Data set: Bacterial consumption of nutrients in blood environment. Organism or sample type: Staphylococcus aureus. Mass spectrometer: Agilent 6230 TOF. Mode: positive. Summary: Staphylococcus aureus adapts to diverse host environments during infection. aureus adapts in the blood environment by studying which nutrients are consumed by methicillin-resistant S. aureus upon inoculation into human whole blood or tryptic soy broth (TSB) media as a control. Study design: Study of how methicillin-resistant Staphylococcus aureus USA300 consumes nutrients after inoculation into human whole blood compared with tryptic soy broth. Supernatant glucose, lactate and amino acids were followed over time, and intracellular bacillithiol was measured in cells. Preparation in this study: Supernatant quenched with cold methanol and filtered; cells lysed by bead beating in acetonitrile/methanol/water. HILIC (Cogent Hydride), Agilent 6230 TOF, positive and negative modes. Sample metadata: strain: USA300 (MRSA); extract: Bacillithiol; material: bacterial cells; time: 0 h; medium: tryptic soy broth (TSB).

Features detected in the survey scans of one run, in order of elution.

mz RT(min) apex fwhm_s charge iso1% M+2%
305.119 22.97 1.1e4 20 - - -
175.040 22.97 9.5e3 14 - - -
351.183 22.97 8.9e3 34 - - -
252.987 22.97 8.7e3 17 - - -
250.176 22.99 8.4e3 23 - - -
279.132 23.01 1.6e4 60 - - -
234.113 23.01 1.4e4 49 - - -
281.140 23.01 1.4e4 9 - - -
276.085 23.01 1.2e4 15 - - -
104.059 23.01 1.0e4 19 - - -
216.090 23.01 9.5e3 15 - - -
399.248 23.02 8.0e3 14 - - -
113.051 23.04 8.6e3 10 - - -
219.138 23.04 8.0e3 6 - - -
182.090 23.06 1.8e4 21 - - -
276.990 23.06 9.3e3 76 - - -
273.166 23.06 7.4e3 40 - - -
262.089 23.07 1.5e4 24 - - -
185.593 23.07 9.1e3 34 - - -
159.000 23.09 1.4e4 8 - - -
216.083 23.09 9.5e3 10 - - -
189.062 23.09 8.7e3 24 - - -
412.964 23.09 7.4e3 122 - - -
272.106 23.11 1.4e4 26 - - -
252.991 23.11 8.8e3 15 - - -
266.115 23.11 8.5e3 5 - - -
292.145 23.11 7.1e3 16 - - -
205.058 23.12 1.8e4 125 - - -
297.159 23.14 1.3e4 31 - - -
199.085 23.14 1.2e4 14 - - -
192.070 23.14 1.1e4 7 - - -
121.555 23.14 7.1e3 29 - - -
216.087 23.16 1.1e4 7 - - -
175.030 23.16 8.1e3 6 - - -
369.064 23.16 7.5e3 145 - - -
172.090 23.17 1.2e4 9 - - -
316.977 23.17 7.8e3 19 - - -
219.057 23.19 9.8e3 7 - - -
218.149 23.19 8.4e3 9 - - -
236.017 23.19 7.5e3 13 - - -
246.123 23.21 1.5e4 10 - - -
319.138 23.21 7.9e3 10 - - -
228.097 23.22 3.0e4 52 - - -
270.116 23.24 1.6e4 175 - - -
175.034 23.24 8.1e3 8 - - -
337.051 23.26 1.2e4 12 - - -
296.159 23.26 1.1e4 100 - - -
212.108 23.26 9.5e3 12 - - -
362.974 23.27 9.2e3 12 - - -
233.079 23.29 1.8e4 40 - - -
159.003 23.29 1.4e4 22 - - -
413.230 23.29 7.8e3 5 - - -
218.145 23.31 7.4e3 6 - - -
248.082 23.32 1.4e4 15 - - -
277.134 23.32 1.4e4 34 - - -
199.087 23.32 1.2e4 7 - - -
171.088 23.36 2.1e4 39 - - -
76.033 23.36 1.9e4 11 - - -
273.164 23.36 7.5e3 23 - - -
236.118 23.37 1.3e4 10 - - -
224.102 23.37 8.7e3 27 - - -
228.097 23.39 2.9e4 8 - - -
307.132 23.39 1.3e4 18 - - -
172.086 23.39 1.1e4 7 - - -
159.078 23.39 7.7e3 15 - - -
200.006 23.41 1.8e4 5 - - -
280.156 23.41 1.2e4 17 - - -
273.084 23.42 1.0e4 9 - - -
322.241 23.44 8.8e3 8 - - -
322.184 23.46 1.8e4 8 - - -
232.107 23.46 1.7e4 12 - - -
369.201 23.46 8.6e3 15 - - -
323.157 23.47 1.1e4 12 - - -
189.066 23.47 8.0e3 13 - - -
235.124 23.49 2.3e4 17 - - -
246.125 23.49 1.4e4 9 - - -
172.090 23.49 1.1e4 17 - - -
218.149 23.49 1.0e4 15 - - -
399.243 23.49 8.9e3 32 - - -
264.107 23.49 8.6e3 11 - - -
351.182 23.49 8.5e3 17 - - -
292.147 23.49 7.7e3 8 - - -
352.957 23.51 9.8e3 7 - - -
293.138 23.52 3.0e4 15 - - -
228.097 23.52 2.9e4 14 - - -
246.065 23.52 2.5e4 27 - - -
200.007 23.52 1.6e4 9 - - -
335.181 23.56 7.2e3 19 - - -
235.120 23.57 2.2e4 13 - - -
262.090 23.57 1.5e4 26 - - -
233.083 23.59 1.7e4 7 - - -
413.231 23.59 9.4e3 13 - - -
185.592 23.59 8.7e3 10 - - -
279.212 23.59 7.5e3 12 - - -
291.110 23.61 1.1e4 24 - - -
199.127 23.61 8.7e3 9 - - -
292.142 23.61 7.7e3 21 - - -
216.084 23.62 9.3e3 8 - - -
270.114 23.64 1.4e4 13 - - -
232.103 23.67 1.6e4 17 - - -
232.151 23.67 9.4e3 11 - - -
263.177 23.67 7.9e3 43 - - -
273.084 23.69 1.1e4 16 - - -
265.115 23.71 2.7e4 16 1 28 -
246.074 23.74 2.4e4 9 - - -
254.121 23.74 9.8e3 12 - - -
132.084 23.76 2.2e4 21 - - -
218.050 23.79 8.1e3 17 - - -
151.127 23.81 8.3e3 21 - - -
159.078 23.82 7.6e3 10 - - -
272.969 23.86 8.0e3 7 - - -
127.069 23.87 3.4e4 18 - - -
235.121 23.89 2.3e4 9 - - -
252.989 23.89 9.1e3 35 - - -
307.133 23.91 1.3e4 17 - - -
